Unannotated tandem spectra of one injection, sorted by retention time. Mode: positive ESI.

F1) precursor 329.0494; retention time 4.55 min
mz 273.1840 abund 10,
mz 251.9748 abund 8,
mz 250.1464 abund 9,
mz 249.1432 abund 20,
mz 249.0493 abund 10,
mz 206.0859 abund 21,
mz 205.0831 abund 100,
mz 196.1419 abund 9,
mz 195.1364 abund 26,
mz 178.1313 abund 9,
mz 173.1028 abund 8,
mz 165.0515 abund 34,
mz 135.1153 abund 11,
mz 135.0390 abund 20

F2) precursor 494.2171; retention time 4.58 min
mz 472.3718 abund 51,
mz 470.2812 abund 100,
mz 412.2276 abund 52,
mz 341.2219 abund 53,
mz 308.2585 abund 71,
mz 282.1359 abund 86,
mz 280.9708 abund 55,
mz 267.1415 abund 68,
mz 267.0180 abund 62,
mz 265.1810 abund 67,
mz 261.0951 abund 54,
mz 241.1259 abund 54,
mz 224.1558 abund 59,
mz 170.0111 abund 54

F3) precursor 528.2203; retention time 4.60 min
mz 526.2534 abund 84,
mz 525.2842 abund 72,
mz 512.2655 abund 62,
mz 494.2426 abund 64,
mz 481.0167 abund 50,
mz 456.1904 abund 100,
mz 430.1896 abund 53,
mz 387.1635 abund 56,
mz 374.1175 abund 73,
mz 332.1548 abund 56,
mz 321.1173 abund 55,
mz 302.1333 abund 49,
mz 180.1404 abund 57,
mz 121.0477 abund 86

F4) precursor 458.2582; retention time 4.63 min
mz 442.3039 abund 100,
mz 424.2830 abund 74,
mz 399.1318 abund 54,
mz 283.2097 abund 55,
mz 281.1542 abund 52,
mz 275.1153 abund 71,
mz 266.0305 abund 58,
mz 218.1143 abund 58,
mz 181.0675 abund 53,
mz 171.1180 abund 58,
mz 143.1906 abund 58,
mz 119.0855 abund 49,
mz 110.0199 abund 58,
mz 93.0691 abund 51

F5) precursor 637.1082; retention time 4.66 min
mz 557.0620 abund 3,
mz 353.1705 abund 4,
mz 332.1901 abund 8,
mz 332.0725 abund 11,
mz 331.1888 abund 23,
mz 331.0692 abund 100,
mz 330.0752 abund 18,
mz 329.1350 abund 5,
mz 329.0718 abund 82,
mz 307.7151 abund 3,
mz 249.1463 abund 9,
mz 195.1412 abund 5,
mz 172.0824 abund 3,
mz 165.0508 abund 10

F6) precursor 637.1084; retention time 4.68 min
mz 333.0786 abund 2,
mz 332.1875 abund 3,
mz 332.0724 abund 15,
mz 331.1868 abund 11,
mz 331.0686 abund 85,
mz 330.0753 abund 14,
mz 329.0714 abund 100,
mz 326.1568 abund 2,
mz 313.1705 abund 2,
mz 265.1067 abund 2,
mz 249.1458 abund 4,
mz 195.1368 abund 3,
mz 165.0508 abund 4,
mz 149.1245 abund 2

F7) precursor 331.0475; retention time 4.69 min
mz 329.2037 abund 2,
mz 329.1683 abund 2,
mz 329.0719 abund 100,
mz 313.1711 abund 3,
mz 269.1615 abund 2,
mz 267.1527 abund 2,
mz 250.1846 abund 2,
mz 250.1501 abund 3,
mz 249.1465 abund 32,
mz 205.0823 abund 2,
mz 165.0521 abund 5,
mz 141.0679 abund 2,
mz 136.0469 abund 2,
mz 135.0397 abund 7

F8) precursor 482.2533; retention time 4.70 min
mz 480.2370 abund 70,
mz 452.2711 abund 64,
mz 444.9765 abund 71,
mz 442.9745 abund 100,
mz 347.1487 abund 62,
mz 312.1920 abund 69,
mz 307.1587 abund 73,
mz 290.1291 abund 75,
mz 287.0971 abund 73,
mz 267.0670 abund 64,
mz 252.0890 abund 70,
mz 183.0305 abund 70,
mz 169.0217 abund 87,
mz 129.0541 abund 66

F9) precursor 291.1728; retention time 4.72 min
mz 289.1510 abund 100,
mz 289.1136 abund 30,
mz 271.1697 abund 33,
mz 253.2213 abund 34,
mz 248.9400 abund 41,
mz 233.0904 abund 29,
mz 194.1165 abund 29,
mz 177.1275 abund 42,
mz 173.1307 abund 30,
mz 167.1490 abund 34,
mz 160.1334 abund 36,
mz 145.1018 abund 34,
mz 139.0781 abund 37,
mz 53.9933 abund 33

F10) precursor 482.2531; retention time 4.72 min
mz 480.2696 abund 58,
mz 444.9647 abund 86,
mz 443.2454 abund 100,
mz 383.2105 abund 62,
mz 345.1498 abund 64,
mz 309.2320 abund 61,
mz 297.0906 abund 58,
mz 296.9843 abund 67,
mz 257.1035 abund 58,
mz 219.1943 abund 68,
mz 202.0859 abund 67,
mz 181.1565 abund 58,
mz 134.1022 abund 60,
mz 118.8751 abund 57

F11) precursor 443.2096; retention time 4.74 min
mz 401.2316 abund 6,
mz 394.1117 abund 6,
mz 384.2210 abund 33,
mz 383.2179 abund 100,
mz 331.1884 abund 7,
mz 258.1159 abund 7,
mz 253.8927 abund 7,
mz 217.9763 abund 6,
mz 211.0557 abund 10,
mz 183.1408 abund 6,
mz 175.1206 abund 7,
mz 170.1045 abund 7,
mz 162.9772 abund 6,
mz 162.0996 abund 6

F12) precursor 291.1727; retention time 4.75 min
mz 289.1543 abund 96,
mz 273.2112 abund 59,
mz 257.1947 abund 29,
mz 227.1785 abund 35,
mz 200.0263 abund 38,
mz 189.9476 abund 29,
mz 160.1343 abund 100,
mz 159.0000 abund 34,
mz 149.1171 abund 30,
mz 147.1170 abund 32,
mz 146.1148 abund 29,
mz 125.0978 abund 28,
mz 116.9909 abund 32,
mz 116.1124 abund 41

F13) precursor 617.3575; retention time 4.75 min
mz 331.1861 abund 13,
mz 331.0715 abund 5,
mz 329.0704 abund 5,
mz 311.2072 abund 6,
mz 310.2054 abund 26,
mz 309.2035 abund 100,
mz 277.0605 abund 7,
mz 235.1301 abund 17,
mz 195.1374 abund 32,
mz 178.1287 abund 7,
mz 177.1256 abund 5,
mz 153.0909 abund 5,
mz 135.1157 abund 12,
mz 121.0596 abund 6

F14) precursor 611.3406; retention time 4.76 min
mz 343.1765 abund 15,
mz 331.0689 abund 16,
mz 329.0697 abund 15,
mz 325.1630 abund 19,
mz 310.2064 abund 18,
mz 309.2029 abund 100,
mz 277.0559 abund 15,
mz 275.1154 abund 15,
mz 275.0627 abund 24,
mz 239.0947 abund 25,
mz 235.1303 abund 18,
mz 195.1387 abund 73,
mz 177.1246 abund 25,
mz 135.1148 abund 27

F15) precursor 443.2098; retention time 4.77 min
mz 384.2183 abund 36,
mz 383.2175 abund 100,
mz 323.1951 abund 20,
mz 310.1347 abund 6,
mz 308.1687 abund 7,
mz 290.1386 abund 6,
mz 251.2079 abund 7,
mz 251.0598 abund 6,
mz 245.1088 abund 7,
mz 227.1053 abund 7,
mz 175.0072 abund 8,
mz 146.1074 abund 6,
mz 135.0066 abund 7,
mz 121.0693 abund 8

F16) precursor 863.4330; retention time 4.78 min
mz 461.2523 abund 7,
mz 445.2413 abund 6,
mz 444.2407 abund 30,
mz 443.2379 abund 100,
mz 441.2939 abund 5,
mz 402.2299 abund 5,
mz 395.2376 abund 4,
mz 386.2354 abund 5,
mz 384.2906 abund 3,
mz 384.2223 abund 15,
mz 383.2178 abund 78,
mz 324.2058 abund 6,
mz 323.1985 abund 18,
mz 257.1125 abund 6

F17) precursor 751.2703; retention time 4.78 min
mz 461.2504 abund 9,
mz 445.2432 abund 13,
mz 444.2473 abund 18,
mz 443.2394 abund 100,
mz 384.2191 abund 9,
mz 383.2182 abund 42,
mz 336.2523 abund 6,
mz 333.2069 abund 7,
mz 332.2134 abund 7,
mz 331.1816 abund 9,
mz 331.0672 abund 8,
mz 329.0715 abund 7,
mz 323.2012 abund 10,
mz 309.2069 abund 5

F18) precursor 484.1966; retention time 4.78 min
mz 482.2835 abund 19,
mz 482.2490 abund 26,
mz 462.2564 abund 11,
mz 461.2519 abund 6,
mz 445.2420 abund 6,
mz 444.2420 abund 36,
mz 443.2394 abund 100,
mz 439.1692 abund 4,
mz 401.2277 abund 4,
mz 383.2187 abund 12,
mz 323.1922 abund 6,
mz 207.0797 abund 4,
mz 195.1459 abund 5,
mz 109.1077 abund 4

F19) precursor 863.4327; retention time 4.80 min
mz 484.2635 abund 4,
mz 462.2535 abund 6,
mz 461.2499 abund 7,
mz 446.2554 abund 2,
mz 445.2433 abund 6,
mz 444.2397 abund 30,
mz 443.2398 abund 100,
mz 441.2671 abund 2,
mz 401.3886 abund 2,
mz 401.2317 abund 3,
mz 384.2209 abund 17,
mz 383.2176 abund 60,
mz 323.1973 abund 6,
mz 280.1042 abund 2

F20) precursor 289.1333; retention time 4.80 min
mz 273.2180 abund 71,
mz 251.2009 abund 45,
mz 251.0946 abund 42,
mz 233.0885 abund 100,
mz 227.1463 abund 46,
mz 199.1070 abund 39,
mz 197.1076 abund 42,
mz 192.1227 abund 44,
mz 161.1358 abund 41,
mz 155.1054 abund 65,
mz 147.1193 abund 45,
mz 142.9312 abund 40,
mz 133.0672 abund 44,
mz 97.1062 abund 41

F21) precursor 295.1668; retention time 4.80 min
mz 293.2440 abund 100,
mz 293.2077 abund 48,
mz 293.1367 abund 22,
mz 213.0430 abund 25,
mz 189.0874 abund 25,
mz 165.0947 abund 23,
mz 160.1328 abund 58,
mz 158.0593 abund 24,
mz 149.0308 abund 22,
mz 142.1226 abund 22,
mz 136.0908 abund 25,
mz 133.1062 abund 23,
mz 133.0741 abund 33,
mz 94.0756 abund 26

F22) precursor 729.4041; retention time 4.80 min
mz 461.2525 abund 10,
mz 445.2417 abund 6,
mz 444.2407 abund 20,
mz 443.2393 abund 100,
mz 402.2332 abund 8,
mz 401.2315 abund 5,
mz 384.2198 abund 19,
mz 383.2190 abund 40,
mz 324.2040 abund 9,
mz 311.1816 abund 6,
mz 310.2073 abund 17,
mz 309.2033 abund 52,
mz 307.2231 abund 6,
mz 149.0924 abund 7

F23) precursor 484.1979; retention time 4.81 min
mz 482.2583 abund 6,
mz 462.2529 abund 4,
mz 461.2473 abund 6,
mz 445.2444 abund 5,
mz 444.2423 abund 25,
mz 443.2396 abund 100,
mz 385.2192 abund 3,
mz 384.2195 abund 6,
mz 383.2173 abund 20,
mz 331.1861 abund 3,
mz 324.2035 abund 3,
mz 323.1964 abund 8,
mz 307.1463 abund 4,
mz 188.1557 abund 3

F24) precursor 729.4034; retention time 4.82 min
mz 461.2543 abund 16,
mz 445.2502 abund 11,
mz 444.2401 abund 25,
mz 443.2383 abund 100,
mz 442.2234 abund 7,
mz 384.2204 abund 8,
mz 383.2193 abund 48,
mz 323.1969 abund 13,
mz 310.2077 abund 12,
mz 309.2045 abund 83,
mz 308.1636 abund 8,
mz 235.1275 abund 12,
mz 166.1037 abund 7,
mz 149.0922 abund 7

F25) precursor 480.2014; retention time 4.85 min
mz 478.2424 abund 6,
mz 443.2393 abund 100,
mz 387.3749 abund 5,
mz 385.1851 abund 5,
mz 383.2186 abund 32,
mz 366.2129 abund 5,
mz 325.1767 abund 7,
mz 293.0406 abund 6,
mz 274.1034 abund 5,
mz 229.0709 abund 5,
mz 227.1807 abund 5,
mz 202.0858 abund 6,
mz 158.9763 abund 5,
mz 155.0894 abund 6

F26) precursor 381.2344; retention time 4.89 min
mz 365.3019 abund 15,
mz 365.2539 abund 18,
mz 364.2600 abund 14,
mz 363.2481 abund 32,
mz 341.1337 abund 21,
mz 336.1913 abund 16,
mz 307.1606 abund 16,
mz 277.2084 abund 16,
mz 236.1322 abund 16,
mz 235.1293 abund 100,
mz 229.0780 abund 14,
mz 194.1256 abund 14,
mz 193.1180 abund 59,
mz 178.1324 abund 19

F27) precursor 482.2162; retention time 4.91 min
mz 480.2345 abund 100,
mz 465.2998 abund 7,
mz 453.5327 abund 5,
mz 444.2435 abund 8,
mz 443.2394 abund 26,
mz 407.2539 abund 5,
mz 401.2415 abund 6,
mz 383.2153 abund 11,
mz 341.1654 abund 5,
mz 334.1039 abund 6,
mz 289.0703 abund 5,
mz 258.0979 abund 5,
mz 232.9475 abund 5,
mz 211.0586 abund 6

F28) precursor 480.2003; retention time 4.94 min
mz 478.2320 abund 100,
mz 463.2281 abund 23,
mz 462.2162 abund 17,
mz 460.2208 abund 36,
mz 452.2429 abund 25,
mz 443.2416 abund 22,
mz 428.1969 abund 23,
mz 424.2392 abund 17,
mz 403.2433 abund 20,
mz 403.1772 abund 16,
mz 332.0973 abund 24,
mz 229.0719 abund 22,
mz 166.0602 abund 17,
mz 139.1110 abund 16

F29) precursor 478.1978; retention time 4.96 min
mz 462.2118 abund 51,
mz 461.2205 abund 43,
mz 460.2194 abund 81,
mz 446.2080 abund 51,
mz 430.1977 abund 58,
mz 428.1967 abund 63,
mz 426.2574 abund 100,
mz 424.2478 abund 42,
mz 405.1913 abund 39,
mz 349.1720 abund 38,
mz 334.1031 abund 37,
mz 332.1009 abund 92,
mz 195.1369 abund 60,
mz 135.1156 abund 66

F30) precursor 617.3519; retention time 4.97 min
mz 333.2022 abund 19,
mz 331.1831 abund 19,
mz 315.1898 abund 5,
mz 310.2494 abund 4,
mz 310.2051 abund 27,
mz 309.2025 abund 100,
mz 279.0601 abund 4,
mz 247.1289 abund 5,
mz 229.0810 abund 4,
mz 208.1018 abund 6,
mz 207.0975 abund 49,
mz 206.1279 abund 5,
mz 196.1398 abund 4,
mz 178.1299 abund 4

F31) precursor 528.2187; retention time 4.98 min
mz 526.3225 abund 100,
mz 457.1985 abund 7,
mz 456.1989 abund 9,
mz 387.1658 abund 7,
mz 361.2347 abund 7,
mz 358.1603 abund 7,
mz 336.1339 abund 8,
mz 303.1415 abund 10,
mz 302.1373 abund 7,
mz 289.1273 abund 7,
mz 278.0982 abund 9,
mz 231.0971 abund 8,
mz 150.0273 abund 8,
mz 136.0474 abund 12

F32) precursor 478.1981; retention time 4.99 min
mz 462.2046 abund 34,
mz 461.2194 abund 27,
mz 460.2183 abund 64,
mz 447.2150 abund 27,
mz 446.2065 abund 52,
mz 427.2615 abund 42,
mz 426.2594 abund 100,
mz 419.2109 abund 25,
mz 418.2104 abund 48,
mz 349.1707 abund 27,
mz 332.0986 abund 79,
mz 277.0861 abund 29,
mz 197.1407 abund 22,
mz 195.1393 abund 30

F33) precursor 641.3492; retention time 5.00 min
mz 357.1958 abund 13,
mz 355.1861 abund 13,
mz 336.2461 abund 14,
mz 335.2127 abund 10,
mz 334.2038 abund 18,
mz 333.2020 abund 64,
mz 332.0706 abund 30,
mz 331.1773 abund 14,
mz 331.0682 abund 100,
mz 330.0728 abund 14,
mz 329.0679 abund 11,
mz 313.1776 abund 9,
mz 135.1180 abund 10,
mz 135.0735 abund 14

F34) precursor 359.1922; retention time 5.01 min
mz 357.2043 abund 33,
mz 311.1601 abund 61,
mz 270.1544 abund 100,
mz 235.2096 abund 24,
mz 229.1185 abund 32,
mz 217.0700 abund 21,
mz 211.0607 abund 30,
mz 207.1061 abund 24,
mz 189.0962 abund 22,
mz 182.0442 abund 25,
mz 180.0246 abund 36,
mz 171.1158 abund 26,
mz 153.1605 abund 22,
mz 145.1019 abund 39

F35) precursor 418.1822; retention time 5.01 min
mz 382.2319 abund 40,
mz 360.2118 abund 100,
mz 356.1517 abund 41,
mz 291.1211 abund 55,
mz 281.1315 abund 41,
mz 264.1684 abund 40,
mz 244.1108 abund 37,
mz 240.0771 abund 38,
mz 229.0742 abund 41,
mz 193.1228 abund 38,
mz 191.0327 abund 37,
mz 187.1096 abund 42,
mz 165.0900 abund 38,
mz 161.0933 abund 52

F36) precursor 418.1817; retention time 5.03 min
mz 395.0810 abund 71,
mz 382.2347 abund 69,
mz 360.2168 abund 67,
mz 329.1394 abund 55,
mz 306.1230 abund 65,
mz 291.1186 abund 67,
mz 236.1536 abund 50,
mz 235.1030 abund 54,
mz 231.1115 abund 56,
mz 227.1092 abund 53,
mz 195.1395 abund 57,
mz 161.0965 abund 74,
mz 149.0197 abund 100,
mz 133.1007 abund 63

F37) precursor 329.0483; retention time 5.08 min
mz 327.2018 abund 38,
mz 295.1862 abund 91,
mz 286.2809 abund 49,
mz 277.2151 abund 74,
mz 268.0929 abund 39,
mz 267.0855 abund 52,
mz 250.1487 abund 52,
mz 249.1429 abund 100,
mz 227.1484 abund 43,
mz 181.1249 abund 39,
mz 175.1478 abund 49,
mz 153.0697 abund 41,
mz 149.1306 abund 43,
mz 93.0694 abund 44

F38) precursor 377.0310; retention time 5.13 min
mz 375.2112 abund 100,
mz 375.1174 abund 75,
mz 358.2051 abund 32,
mz 351.1794 abund 32,
mz 296.1920 abund 48,
mz 295.1908 abund 80,
mz 273.1989 abund 34,
mz 249.1434 abund 42,
mz 198.0367 abund 54,
mz 196.0204 abund 49,
mz 176.1189 abund 31,
mz 153.0277 abund 33,
mz 146.0311 abund 32,
mz 135.0387 abund 45

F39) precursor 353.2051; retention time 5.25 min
mz 323.1010 abund 19,
mz 303.0917 abund 31,
mz 275.0628 abund 24,
mz 223.1691 abund 52,
mz 207.0986 abund 25,
mz 196.1419 abund 22,
mz 195.1385 abund 100,
mz 177.1267 abund 92,
mz 176.9506 abund 13,
mz 159.1138 abund 14,
mz 149.1312 abund 22,
mz 149.0941 abund 16,
mz 135.1175 abund 37,
mz 121.0645 abund 16

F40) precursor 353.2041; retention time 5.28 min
mz 323.1072 abund 14,
mz 305.1009 abund 11,
mz 303.0979 abund 10,
mz 289.1830 abund 14,
mz 275.0610 abund 20,
mz 223.1668 abund 30,
mz 207.0987 abund 22,
mz 199.1190 abund 10,
mz 195.1379 abund 100,
mz 177.1267 abund 61,
mz 167.1043 abund 9,
mz 149.1311 abund 24,
mz 149.0906 abund 18,
mz 135.1170 abund 28

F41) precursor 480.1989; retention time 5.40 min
mz 478.2301 abund 100,
mz 463.2307 abund 7,
mz 428.1867 abund 10,
mz 405.1734 abund 7,
mz 358.1648 abund 6,
mz 334.0979 abund 7,
mz 333.0995 abund 9,
mz 332.1020 abund 12,
mz 262.0546 abund 6,
mz 228.1206 abund 5,
mz 214.9442 abund 6,
mz 168.0610 abund 7,
mz 161.0958 abund 6,
mz 129.0507 abund 6

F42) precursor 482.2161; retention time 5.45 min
mz 480.2326 abund 100,
mz 479.2343 abund 12,
mz 465.2470 abund 16,
mz 464.2435 abund 18,
mz 457.0380 abund 11,
mz 410.1910 abund 15,
mz 374.1599 abund 16,
mz 359.1720 abund 14,
mz 358.1602 abund 31,
mz 343.1754 abund 11,
mz 342.1665 abund 21,
mz 334.1010 abund 25,
mz 288.1190 abund 22,
mz 275.1104 abund 29

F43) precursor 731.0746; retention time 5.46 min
mz 423.2039 abund 8,
mz 403.1780 abund 7,
mz 397.2435 abund 8,
mz 394.2157 abund 10,
mz 378.0650 abund 14,
mz 377.1248 abund 8,
mz 377.0578 abund 100,
mz 376.1416 abund 7,
mz 375.8368 abund 8,
mz 375.2122 abund 13,
mz 362.2307 abund 9,
mz 341.1959 abund 8,
mz 249.1499 abund 9,
mz 228.0999 abund 7

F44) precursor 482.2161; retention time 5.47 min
mz 480.2698 abund 44,
mz 480.2318 abund 43,
mz 479.2258 abund 29,
mz 466.2462 abund 16,
mz 465.2459 abund 34,
mz 464.2389 abund 37,
mz 410.1927 abund 36,
mz 374.1567 abund 26,
mz 358.1612 abund 55,
mz 337.2418 abund 16,
mz 307.1016 abund 15,
mz 289.1173 abund 15,
mz 288.1136 abund 21,
mz 275.1133 abund 100

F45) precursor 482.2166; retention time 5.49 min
mz 480.2714 abund 98,
mz 465.2430 abund 72,
mz 464.2384 abund 93,
mz 410.1968 abund 27,
mz 398.1915 abund 27,
mz 384.1798 abund 33,
mz 374.1543 abund 21,
mz 359.1654 abund 50,
mz 358.1612 abund 100,
mz 342.1653 abund 67,
mz 331.1561 abund 23,
mz 288.1204 abund 48,
mz 276.1137 abund 42,
mz 275.1108 abund 79

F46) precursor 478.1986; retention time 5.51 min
mz 464.2354 abund 40,
mz 410.1927 abund 51,
mz 374.1602 abund 52,
mz 358.1579 abund 100,
mz 349.1701 abund 31,
mz 342.1656 abund 70,
mz 288.1220 abund 24,
mz 275.1113 abund 57,
mz 229.0653 abund 26,
mz 197.1361 abund 29,
mz 186.0851 abund 28,
mz 120.0779 abund 23,
mz 106.0294 abund 24,
mz 99.0790 abund 25

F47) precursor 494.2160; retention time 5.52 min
mz 492.2585 abund 86,
mz 491.7233 abund 80,
mz 482.2266 abund 66,
mz 481.2475 abund 68,
mz 396.3749 abund 65,
mz 364.9731 abund 65,
mz 357.2038 abund 68,
mz 331.1557 abund 94,
mz 302.1348 abund 91,
mz 292.1187 abund 65,
mz 282.1966 abund 64,
mz 255.1692 abund 85,
mz 199.0486 abund 65,
mz 187.0252 abund 100

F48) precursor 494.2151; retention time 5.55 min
mz 492.3107 abund 50,
mz 472.7277 abund 47,
mz 468.2610 abund 71,
mz 466.2531 abund 72,
mz 452.0477 abund 49,
mz 393.0312 abund 54,
mz 325.1793 abund 100,
mz 260.1772 abund 51,
mz 232.0895 abund 53,
mz 226.0400 abund 52,
mz 223.1686 abund 53,
mz 193.0815 abund 49,
mz 136.9607 abund 60,
mz 107.0830 abund 49

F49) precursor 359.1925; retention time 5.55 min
mz 357.2040 abund 72,
mz 318.2151 abund 64,
mz 272.1710 abund 88,
mz 269.1100 abund 55,
mz 266.1741 abund 61,
mz 265.2174 abund 55,
mz 245.1223 abund 51,
mz 231.1319 abund 81,
mz 197.0914 abund 58,
mz 192.1106 abund 66,
mz 191.0630 abund 100,
mz 153.0671 abund 52,
mz 129.0616 abund 51,
mz 96.9791 abund 63

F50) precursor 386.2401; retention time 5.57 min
mz 384.2129 abund 28,
mz 311.1181 abund 10,
mz 308.0794 abund 12,
mz 306.2069 abund 12,
mz 290.1775 abund 20,
mz 284.0518 abund 9,
mz 212.1223 abund 13,
mz 211.1189 abund 100,
mz 189.0965 abund 9,
mz 147.0800 abund 8,
mz 139.0990 abund 14,
mz 137.0819 abund 13,
mz 131.0704 abund 10,
mz 103.0374 abund 34

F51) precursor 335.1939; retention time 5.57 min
mz 333.2348 abund 18,
mz 333.1971 abund 24,
mz 278.1409 abund 14,
mz 235.1272 abund 20,
mz 234.1657 abund 12,
mz 207.1342 abund 14,
mz 206.1262 abund 100,
mz 166.0577 abund 13,
mz 165.0524 abund 84,
mz 163.1125 abund 12,
mz 137.0982 abund 12,
mz 137.0610 abund 12,
mz 135.0778 abund 39,
mz 111.0999 abund 12

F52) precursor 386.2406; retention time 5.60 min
mz 384.2117 abund 13,
mz 373.0726 abund 6,
mz 306.1972 abund 8,
mz 265.0945 abund 6,
mz 227.9978 abund 7,
mz 212.1241 abund 14,
mz 211.1186 abund 100,
mz 183.0876 abund 9,
mz 152.1186 abund 12,
mz 131.0705 abund 20,
mz 126.0169 abund 8,
mz 113.0566 abund 7,
mz 105.0463 abund 7,
mz 103.0391 abund 12

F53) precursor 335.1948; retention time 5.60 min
mz 301.2192 abund 11,
mz 290.1875 abund 9,
mz 277.2292 abund 10,
mz 273.1826 abund 9,
mz 273.1070 abund 9,
mz 246.1219 abund 9,
mz 234.1609 abund 13,
mz 230.0634 abund 10,
mz 207.1298 abund 10,
mz 206.1278 abund 100,
mz 165.0508 abund 23,
mz 135.0765 abund 32,
mz 119.0859 abund 9,
mz 94.9406 abund 9

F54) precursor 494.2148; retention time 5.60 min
mz 479.3134 abund 50,
mz 473.3297 abund 56,
mz 467.2610 abund 60,
mz 466.2541 abund 100,
mz 448.2448 abund 49,
mz 439.2465 abund 53,
mz 427.2412 abund 59,
mz 426.1849 abund 53,
mz 425.4172 abund 62,
mz 258.1467 abund 51,
mz 246.9795 abund 51,
mz 244.0739 abund 50,
mz 235.0809 abund 56,
mz 101.9656 abund 53

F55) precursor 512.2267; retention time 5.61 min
mz 494.2538 abund 100,
mz 465.1968 abund 83,
mz 434.2942 abund 81,
mz 370.1921 abund 75,
mz 360.1511 abund 81,
mz 358.2017 abund 87,
mz 340.1824 abund 73,
mz 332.1427 abund 77,
mz 289.1716 abund 80,
mz 276.0742 abund 75,
mz 248.0186 abund 72,
mz 217.9948 abund 81,
mz 166.0862 abund 73,
mz 158.0725 abund 91

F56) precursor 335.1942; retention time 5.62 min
mz 333.2605 abund 5,
mz 333.2039 abund 4,
mz 318.2100 abund 5,
mz 248.1321 abund 5,
mz 247.1284 abund 10,
mz 238.1170 abund 4,
mz 236.1312 abund 4,
mz 235.1276 abund 6,
mz 234.1595 abund 8,
mz 223.1317 abund 4,
mz 207.1296 abund 14,
mz 206.1281 abund 100,
mz 163.1125 abund 5,
mz 135.0775 abund 34

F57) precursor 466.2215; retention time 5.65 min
mz 464.2414 abund 100,
mz 435.1988 abund 15,
mz 388.2530 abund 27,
mz 387.2444 abund 28,
mz 343.1762 abund 15,
mz 289.1008 abund 15,
mz 265.1141 abund 14,
mz 221.1169 abund 14,
mz 215.1255 abund 15,
mz 171.0147 abund 17,
mz 159.0396 abund 15,
mz 147.1128 abund 13,
mz 135.0767 abund 14,
mz 117.0689 abund 14

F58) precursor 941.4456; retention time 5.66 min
mz 484.2562 abund 7,
mz 483.2531 abund 33,
mz 482.2509 abund 100,
mz 481.2691 abund 5,
mz 480.2690 abund 10,
mz 465.2497 abund 4,
mz 464.2376 abund 8,
mz 411.1989 abund 5,
mz 410.1934 abund 20,
mz 384.1749 abund 5,
mz 368.1791 abund 8,
mz 342.1655 abund 3,
mz 275.1146 abund 8,
mz 232.0975 abund 3

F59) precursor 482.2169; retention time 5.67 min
mz 480.2716 abund 48,
mz 466.2514 abund 11,
mz 465.2452 abund 39,
mz 464.2405 abund 83,
mz 411.1970 abund 21,
mz 410.1927 abund 100,
mz 398.1908 abund 28,
mz 384.1771 abund 25,
mz 368.1804 abund 22,
mz 358.1602 abund 22,
mz 355.1756 abund 12,
mz 342.1676 abund 20,
mz 288.1244 abund 14,
mz 275.1127 abund 56

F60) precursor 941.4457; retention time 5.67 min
mz 484.2545 abund 7,
mz 483.2535 abund 25,
mz 482.2500 abund 100,
mz 480.2714 abund 6,
mz 464.2409 abund 8,
mz 411.1948 abund 6,
mz 410.1912 abund 24,
mz 398.1946 abund 3,
mz 384.1809 abund 4,
mz 382.2004 abund 5,
mz 368.1811 abund 5,
mz 342.1651 abund 3,
mz 288.1163 abund 3,
mz 275.1122 abund 12

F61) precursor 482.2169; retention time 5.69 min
mz 480.2720 abund 20,
mz 465.2455 abund 36,
mz 464.2389 abund 55,
mz 411.1955 abund 22,
mz 410.1931 abund 100,
mz 398.1928 abund 21,
mz 384.1749 abund 21,
mz 368.1830 abund 25,
mz 358.1617 abund 24,
mz 342.1667 abund 23,
mz 307.1041 abund 14,
mz 288.1190 abund 27,
mz 276.1151 abund 13,
mz 275.1123 abund 71

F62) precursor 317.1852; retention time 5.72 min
mz 315.2237 abund 54,
mz 315.1945 abund 47,
mz 315.1099 abund 29,
mz 302.2186 abund 26,
mz 301.2129 abund 100,
mz 265.2000 abund 20,
mz 201.1301 abund 23,
mz 189.1249 abund 20,
mz 185.1301 abund 32,
mz 161.1325 abund 21,
mz 135.1174 abund 20,
mz 133.1021 abund 21,
mz 121.1020 abund 19,
mz 105.0666 abund 24

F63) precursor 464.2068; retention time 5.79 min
mz 462.2217 abund 100,
mz 461.2246 abund 40,
mz 448.2370 abund 21,
mz 427.2407 abund 63,
mz 394.1942 abund 47,
mz 374.1416 abund 17,
mz 371.2455 abund 20,
mz 367.2210 abund 34,
mz 365.1486 abund 19,
mz 352.1855 abund 27,
mz 259.1290 abund 17,
mz 196.0595 abund 19,
mz 186.9657 abund 18,
mz 179.0556 abund 18

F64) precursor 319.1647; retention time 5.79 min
mz 317.2552 abund 10,
mz 317.2104 abund 100,
mz 301.2144 abund 28,
mz 283.2079 abund 19,
mz 247.1671 abund 12,
mz 239.1843 abund 10,
mz 223.1669 abund 13,
mz 219.0918 abund 12,
mz 205.0812 abund 13,
mz 183.1091 abund 13,
mz 165.0494 abund 13,
mz 133.0999 abund 11,
mz 131.0807 abund 13,
mz 129.0670 abund 13

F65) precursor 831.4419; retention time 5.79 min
mz 481.2736 abund 4,
mz 480.2675 abund 4,
mz 464.2366 abund 5,
mz 432.2493 abund 2,
mz 429.2502 abund 8,
mz 428.2468 abund 19,
mz 427.2449 abund 100,
mz 369.2301 abund 6,
mz 368.2289 abund 29,
mz 367.2238 abund 90,
mz 338.1414 abund 2,
mz 307.2045 abund 4,
mz 245.0664 abund 3,
mz 136.0542 abund 3

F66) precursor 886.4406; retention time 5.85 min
mz 511.2504 abund 7,
mz 484.2495 abund 10,
mz 483.2535 abund 42,
mz 482.2501 abund 100,
mz 481.2703 abund 18,
mz 480.2706 abund 34,
mz 465.2444 abund 6,
mz 464.2382 abund 9,
mz 427.2450 abund 6,
mz 370.1578 abund 8,
mz 332.1466 abund 8,
mz 330.1297 abund 6,
mz 276.1107 abund 7,
mz 220.0591 abund 8

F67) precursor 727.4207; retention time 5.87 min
mz 671.1463 abund 5,
mz 492.8327 abund 5,
mz 429.2571 abund 6,
mz 428.2489 abund 26,
mz 427.2441 abund 100,
mz 427.1840 abund 6,
mz 369.2311 abund 8,
mz 368.2279 abund 18,
mz 367.2236 abund 55,
mz 339.1084 abund 6,
mz 325.1995 abund 7,
mz 259.1230 abund 5,
mz 227.1756 abund 8,
mz 145.0999 abund 5

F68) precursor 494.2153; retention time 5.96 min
mz 491.3103 abund 76,
mz 478.2502 abund 68,
mz 454.3012 abund 57,
mz 427.2339 abund 64,
mz 424.2097 abund 64,
mz 419.2470 abund 60,
mz 398.1871 abund 65,
mz 384.1675 abund 66,
mz 372.1756 abund 100,
mz 331.2867 abund 74,
mz 303.1403 abund 60,
mz 289.1255 abund 92,
mz 288.9212 abund 62,
mz 105.0687 abund 86

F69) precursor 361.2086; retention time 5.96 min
mz 359.2133 abund 95,
mz 341.1826 abund 69,
mz 319.0464 abund 69,
mz 318.2402 abund 76,
mz 315.2021 abund 73,
mz 288.2080 abund 77,
mz 271.1638 abund 87,
mz 231.0935 abund 100,
mz 219.1771 abund 74,
mz 187.1507 abund 79,
mz 177.1270 abund 84,
mz 171.1201 abund 86,
mz 164.0463 abund 68,
mz 159.1172 abund 68

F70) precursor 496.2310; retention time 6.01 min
mz 494.2515 abund 47,
mz 480.2608 abund 15,
mz 479.2605 abund 48,
mz 478.2566 abund 71,
mz 424.2048 abund 29,
mz 412.2067 abund 19,
mz 396.2162 abund 15,
mz 388.1713 abund 28,
mz 372.1772 abund 100,
mz 356.1825 abund 45,
mz 321.1137 abund 19,
mz 302.1345 abund 47,
mz 290.1252 abund 15,
mz 289.1269 abund 79

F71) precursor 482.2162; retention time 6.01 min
mz 480.3495 abund 13,
mz 480.2701 abund 100,
mz 479.2477 abund 10,
mz 465.1579 abund 10,
mz 464.2407 abund 10,
mz 422.2097 abund 10,
mz 412.2144 abund 9,
mz 403.2375 abund 18,
mz 401.2068 abund 9,
mz 380.2040 abund 10,
mz 358.1638 abund 10,
mz 299.1902 abund 10,
mz 275.1146 abund 13,
mz 193.1590 abund 10

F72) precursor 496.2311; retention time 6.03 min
mz 494.2492 abund 13,
mz 480.2628 abund 11,
mz 479.2594 abund 35,
mz 478.2545 abund 65,
mz 424.2066 abund 18,
mz 388.1704 abund 35,
mz 373.1785 abund 17,
mz 372.1773 abund 100,
mz 357.1858 abund 11,
mz 356.1823 abund 38,
mz 321.1194 abund 8,
mz 302.1343 abund 33,
mz 290.1310 abund 13,
mz 289.1271 abund 59

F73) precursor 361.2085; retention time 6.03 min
mz 359.2131 abund 100,
mz 295.2148 abund 27,
mz 286.2959 abund 27,
mz 231.0984 abund 53,
mz 219.1048 abund 53,
mz 207.1049 abund 26,
mz 191.0630 abund 26,
mz 190.0961 abund 81,
mz 175.1115 abund 46,
mz 160.1579 abund 30,
mz 145.0709 abund 29,
mz 138.0526 abund 27,
mz 114.0339 abund 32,
mz 107.0891 abund 29

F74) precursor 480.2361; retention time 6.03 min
mz 478.2520 abund 100,
mz 398.1915 abund 10,
mz 354.1685 abund 11,
mz 339.1864 abund 10,
mz 323.1819 abund 10,
mz 321.1107 abund 10,
mz 302.1363 abund 10,
mz 258.8982 abund 10,
mz 225.1286 abund 11,
mz 201.0665 abund 10,
mz 183.1197 abund 12,
mz 165.0262 abund 12,
mz 137.0072 abund 10,
mz 114.0509 abund 10

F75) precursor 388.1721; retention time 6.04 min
mz 386.2501 abund 55,
mz 385.2375 abund 100,
mz 351.1868 abund 30,
mz 346.2528 abund 34,
mz 346.1010 abund 36,
mz 301.1411 abund 29,
mz 269.1459 abund 31,
mz 259.0999 abund 34,
mz 255.1916 abund 36,
mz 249.1320 abund 34,
mz 185.1283 abund 37,
mz 167.0365 abund 38,
mz 143.0863 abund 30,
mz 139.0361 abund 31

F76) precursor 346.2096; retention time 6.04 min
mz 344.2244 abund 47,
mz 313.2305 abund 32,
mz 301.2068 abund 81,
mz 249.1539 abund 36,
mz 246.0202 abund 38,
mz 244.1824 abund 48,
mz 198.1011 abund 37,
mz 189.0580 abund 36,
mz 184.0578 abund 44,
mz 166.0504 abund 100,
mz 162.0696 abund 32,
mz 158.9616 abund 34,
mz 143.0815 abund 38,
mz 129.0679 abund 34

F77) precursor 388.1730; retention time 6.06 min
mz 386.2321 abund 100,
mz 385.2757 abund 29,
mz 385.2336 abund 87,
mz 368.0899 abund 21,
mz 352.9345 abund 21,
mz 346.2315 abund 21,
mz 344.1795 abund 20,
mz 318.9366 abund 22,
mz 279.1574 abund 19,
mz 279.0909 abund 22,
mz 236.0103 abund 22,
mz 234.1282 abund 21,
mz 223.1709 abund 32,
mz 149.0214 abund 56

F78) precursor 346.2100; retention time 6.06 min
mz 344.2234 abund 18,
mz 327.2261 abund 13,
mz 326.2155 abund 13,
mz 326.1149 abund 15,
mz 303.2288 abund 14,
mz 267.2063 abund 16,
mz 250.1887 abund 11,
mz 242.2002 abund 11,
mz 216.1481 abund 13,
mz 198.0678 abund 13,
mz 166.0449 abund 100,
mz 161.0937 abund 14,
mz 145.0964 abund 13,
mz 142.0413 abund 14

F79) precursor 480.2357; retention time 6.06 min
mz 478.2539 abund 100,
mz 465.0384 abund 16,
mz 458.2372 abund 19,
mz 420.2585 abund 19,
mz 397.1765 abund 15,
mz 330.1334 abund 17,
mz 318.1292 abund 24,
mz 300.1412 abund 15,
mz 300.1171 abund 15,
mz 218.0860 abund 15,
mz 184.1040 abund 16,
mz 182.0795 abund 18,
mz 151.0629 abund 16,
mz 118.0721 abund 16

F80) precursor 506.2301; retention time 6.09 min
mz 372.2666 abund 84,
mz 369.1789 abund 88,
mz 365.1626 abund 79,
mz 358.1307 abund 87,
mz 237.1245 abund 78,
mz 202.0755 abund 100,
mz 199.1223 abund 75,
mz 198.0568 abund 78,
mz 197.1562 abund 75,
mz 188.0995 abund 81,
mz 150.1011 abund 78,
mz 143.0867 abund 91,
mz 125.0606 abund 90,
mz 121.0636 abund 90

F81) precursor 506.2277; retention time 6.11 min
mz 488.2546 abund 34,
mz 487.1693 abund 31,
mz 471.2928 abund 40,
mz 470.2861 abund 100,
mz 466.1765 abund 33,
mz 436.3997 abund 33,
mz 413.7015 abund 34,
mz 404.1782 abund 31,
mz 347.7065 abund 34,
mz 324.2227 abund 34,
mz 314.1758 abund 31,
mz 203.0978 abund 34,
mz 177.1124 abund 34,
mz 140.1037 abund 30

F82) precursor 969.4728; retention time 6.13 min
mz 498.2723 abund 3,
mz 497.2686 abund 45,
mz 496.2659 abund 100,
mz 479.2586 abund 5,
mz 478.2554 abund 8,
mz 426.2091 abund 4,
mz 425.2122 abund 7,
mz 424.2057 abund 16,
mz 412.2090 abund 5,
mz 398.1905 abund 6,
mz 382.1986 abund 6,
mz 372.1751 abund 8,
mz 290.1305 abund 4,
mz 289.1281 abund 11

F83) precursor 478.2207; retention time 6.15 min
mz 476.2613 abund 54,
mz 475.3171 abund 44,
mz 463.2786 abund 63,
mz 408.2164 abund 76,
mz 393.1626 abund 43,
mz 357.2053 abund 64,
mz 340.1896 abund 49,
mz 293.1512 abund 47,
mz 292.1335 abund 43,
mz 289.1267 abund 100,
mz 286.1363 abund 46,
mz 146.0604 abund 41,
mz 141.0780 abund 45,
mz 136.0545 abund 43

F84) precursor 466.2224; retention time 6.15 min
mz 464.2840 abund 49,
mz 464.2467 abund 82,
mz 463.7770 abund 81,
mz 463.2758 abund 100,
mz 428.2684 abund 50,
mz 385.2494 abund 68,
mz 374.1656 abund 50,
mz 368.2279 abund 44,
mz 358.9711 abund 50,
mz 347.6993 abund 53,
mz 268.0545 abund 45,
mz 178.0431 abund 47,
mz 155.0878 abund 49,
mz 140.0331 abund 48

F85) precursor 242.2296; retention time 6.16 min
mz 227.1009 abund 22,
mz 223.1158 abund 24,
mz 219.1915 abund 25,
mz 202.1876 abund 22,
mz 201.1858 abund 100,
mz 179.1040 abund 21,
mz 171.0956 abund 22,
mz 166.0815 abund 25,
mz 165.1622 abund 22,
mz 161.0813 abund 30,
mz 159.0775 abund 22,
mz 133.1232 abund 21,
mz 111.1295 abund 21,
mz 97.0637 abund 25

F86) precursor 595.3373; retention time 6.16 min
mz 509.2741 abund 100,
mz 439.2683 abund 78,
mz 384.1881 abund 73,
mz 376.2313 abund 90,
mz 363.1941 abund 83,
mz 353.1973 abund 73,
mz 301.0765 abund 78,
mz 279.1945 abund 83,
mz 260.0978 abund 82,
mz 257.1031 abund 75,
mz 215.1025 abund 85,
mz 211.0627 abund 90,
mz 184.1097 abund 78,
mz 161.1293 abund 75

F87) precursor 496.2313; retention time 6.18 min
mz 479.2595 abund 32,
mz 478.2550 abund 57,
mz 425.2115 abund 22,
mz 424.2084 abund 100,
mz 412.2085 abund 27,
mz 398.1930 abund 22,
mz 382.1980 abund 20,
mz 372.1772 abund 23,
mz 356.1831 abund 22,
mz 302.1347 abund 17,
mz 290.1296 abund 9,
mz 289.1278 abund 59,
mz 234.0722 abund 7,
mz 136.0485 abund 9

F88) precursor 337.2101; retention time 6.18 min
mz 319.2242 abund 25,
mz 296.2541 abund 12,
mz 264.1734 abund 18,
mz 263.1617 abund 28,
mz 247.8186 abund 12,
mz 223.1305 abund 20,
mz 209.1217 abund 12,
mz 195.1297 abund 14,
mz 193.1274 abund 12,
mz 177.1309 abund 16,
mz 167.1002 abund 19,
mz 163.1531 abund 11,
mz 150.0980 abund 16,
mz 149.0923 abund 100

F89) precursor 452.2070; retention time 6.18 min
mz 420.7321 abund 62,
mz 376.2812 abund 56,
mz 375.2592 abund 63,
mz 366.1194 abund 67,
mz 334.1622 abund 58,
mz 324.2352 abund 56,
mz 321.1722 abund 79,
mz 284.0456 abund 60,
mz 262.9645 abund 72,
mz 257.0837 abund 82,
mz 249.1389 abund 69,
mz 207.0982 abund 100,
mz 158.1003 abund 67,
mz 144.0641 abund 68

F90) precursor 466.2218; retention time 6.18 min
mz 464.2820 abund 100,
mz 463.2974 abund 54,
mz 463.1957 abund 33,
mz 450.3880 abund 40,
mz 387.2710 abund 36,
mz 363.2773 abund 33,
mz 294.8875 abund 32,
mz 198.1464 abund 33,
mz 194.1312 abund 32,
mz 178.0510 abund 32,
mz 172.0572 abund 33,
mz 143.0843 abund 31,
mz 134.0245 abund 41,
mz 91.0594 abund 31

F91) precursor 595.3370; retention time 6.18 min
mz 593.4776 abund 56,
mz 592.1632 abund 59,
mz 509.2258 abund 60,
mz 464.2154 abund 57,
mz 419.1868 abund 55,
mz 399.2016 abund 62,
mz 391.2317 abund 57,
mz 366.2260 abund 60,
mz 335.1881 abund 100,
mz 331.0707 abund 56,
mz 320.2316 abund 55,
mz 281.1224 abund 57,
mz 229.0960 abund 63,
mz 203.1516 abund 57

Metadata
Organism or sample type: Cyanobacteria
Mass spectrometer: maXis
Preparation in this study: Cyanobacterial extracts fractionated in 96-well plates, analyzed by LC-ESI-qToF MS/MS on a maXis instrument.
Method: LC-ESI-qToF MS/MS, maXis
Title: Cyanobacteria
MassIVE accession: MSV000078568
